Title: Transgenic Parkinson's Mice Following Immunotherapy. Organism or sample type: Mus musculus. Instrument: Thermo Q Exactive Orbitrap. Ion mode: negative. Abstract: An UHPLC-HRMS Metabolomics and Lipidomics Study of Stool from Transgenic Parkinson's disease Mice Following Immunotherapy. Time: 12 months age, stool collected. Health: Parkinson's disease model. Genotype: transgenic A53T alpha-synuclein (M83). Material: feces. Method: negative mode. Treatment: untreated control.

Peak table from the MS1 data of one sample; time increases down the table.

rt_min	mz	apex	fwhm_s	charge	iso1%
13.26	678.549	5.0e4	109	-	-
13.26	447.144	1.3e4	102	-	-
13.27	704.959	1.5e4	75	-	-
13.28	722.134	1.3e4	98	-	-
13.28	679.551	1.4e4	62	-	-
13.31	637.036	5.9e4	213	-	-
13.31	672.160	1.5e4	116	-	-
13.32	645.122	4.2e4	153	-	-
13.32	249.001	3.5e4	6	-	-
13.32	385.012	2.2e4	6	-	-
13.32	700.032	1.9e4	175	-	-
13.32	521.025	1.9e4	9	-	-
13.33	792.672	4.3e4	10	1	60
13.34	831.565	3.3e4	23	-	-
13.35	384.902	1.6e4	39	-	-
13.35	792.800	1.3e4	17	-	-
13.35	631.107	5.4e4	169	-	-
13.36	724.683	2.5e4	9	1	57
13.37	502.850	1.3e4	7	-	-
13.38	456.219	3.6e4	126	-	-
13.38	685.172	2.8e4	129	-	-
13.38	384.864	1.6e4	5	-	-
13.38	520.799	1.6e4	6	-	-
13.39	384.915	2.4e4	3	-	-
13.39	598.855	1.3e4	82	-	-
13.39	658.144	2.3e4	129	-	-
13.39	876.823	1.4e4	196	-	-
13.42	649.514	5.8e4	117	-	-
13.42	647.119	1.8e4	125	-	-
13.42	605.071	1.7e4	137	-	-
13.42	447.144	1.3e4	18	-	-
13.43	836.697	3.8e4	10	-	-
13.43	768.710	1.9e4	10	-	-
13.44	520.877	1.7e4	5	-	-
13.44	248.928	1.7e4	4	-	-
13.44	934.788	1.3e4	15	-	-
13.45	248.939	1.7e4	9	-	-
13.46	659.137	5.1e4	155	-	-
13.46	837.700	1.9e4	10	-	-
13.46	707.583	1.2e4	14	-	-
13.47	671.156	4.2e4	147	-	-
13.47	668.067	1.6e4	136	-	-
13.47	641.032	1.2e4	42	-	-
13.49	661.134	2.4e4	131	-	-
13.49	669.063	1.7e4	152	-	-
13.49	484.250	1.7e4	116	-	-
13.52	520.799	1.5e4	9	-	-
13.52	248.994	1.4e4	4	-	-
13.53	678.089	2.1e4	157	-	-
13.56	248.989	1.4e4	4	-	-
13.56	1017.810	2.8e4	8	1	53
13.57	385.013	1.8e4	9	-	-
13.57	248.927	1.7e4	3	-	-
13.59	1016.807	3.8e4	9	-	-
13.59	653.050	1.2e4	71	-	-
13.61	248.939	1.9e4	47	-	-
13.62	966.789	2.3e4	10	-	-
13.63	248.974	4.4e4	16	-	-
13.64	248.921	3.7e4	2	-	-
13.64	249.002	2.6e4	15	-	-
13.64	384.860	2.3e4	4	-	-
13.64	248.997	2.3e4	2	-	-
13.64	385.007	1.4e4	6	-	-
13.65	751.096	1.6e4	196	-	-
13.67	967.793	1.9e4	8	-	-
13.67	384.915	2.7e4	6	-	-
13.67	992.806	1.5e4	11	1	67
13.68	644.127	1.7e4	138	-	-
13.72	248.927	1.9e4	6	-	-
13.72	407.169	1.4e4	126	-	-
13.73	248.922	2.8e4	2	-	-
13.74	520.877	1.9e4	10	-	-
13.75	850.713	1.2e4	7	-	-
13.79	248.994	1.7e4	13	-	-
13.84	248.919	3.1e4	4	-	-
13.85	274.960	1.4e4	138	-	-
13.91	248.999	2.2e4	10	-	-
13.91	997.785	1.7e4	10	1	66
13.91	385.011	1.4e4	8	-	-
13.92	248.973	3.4e4	13	-	-
13.92	384.915	2.4e4	10	-	-
13.97	384.861	1.7e4	3	-	-
13.97	520.877	1.6e4	6	-	-
13.99	602.081	1.5e4	248	-	-
14.03	752.714	2.6e4	10	-	-
14.04	820.701	1.6e4	7	-	-
14.05	646.061	1.3e4	23	-	-
14.07	873.612	2.9e4	20	-	-
14.10	1351.940	3.9e4	8	1	81
14.10	796.741	2.4e4	10	-	-
14.10	874.615	2.1e4	20	-	-
14.11	675.467	5.7e4	9	2	79
14.12	864.729	1.4e4	9	-	-
14.13	797.744	1.5e4	7	-	-
14.13	447.256	1.3e4	89	-	-
14.15	1044.838	3.2e4	8	-	-
14.15	384.915	2.3e4	3	-	-
14.18	1045.841	2.0e4	8	-	-
14.21	248.974	4.0e4	24	-	-
14.21	805.624	2.5e4	20	1	63
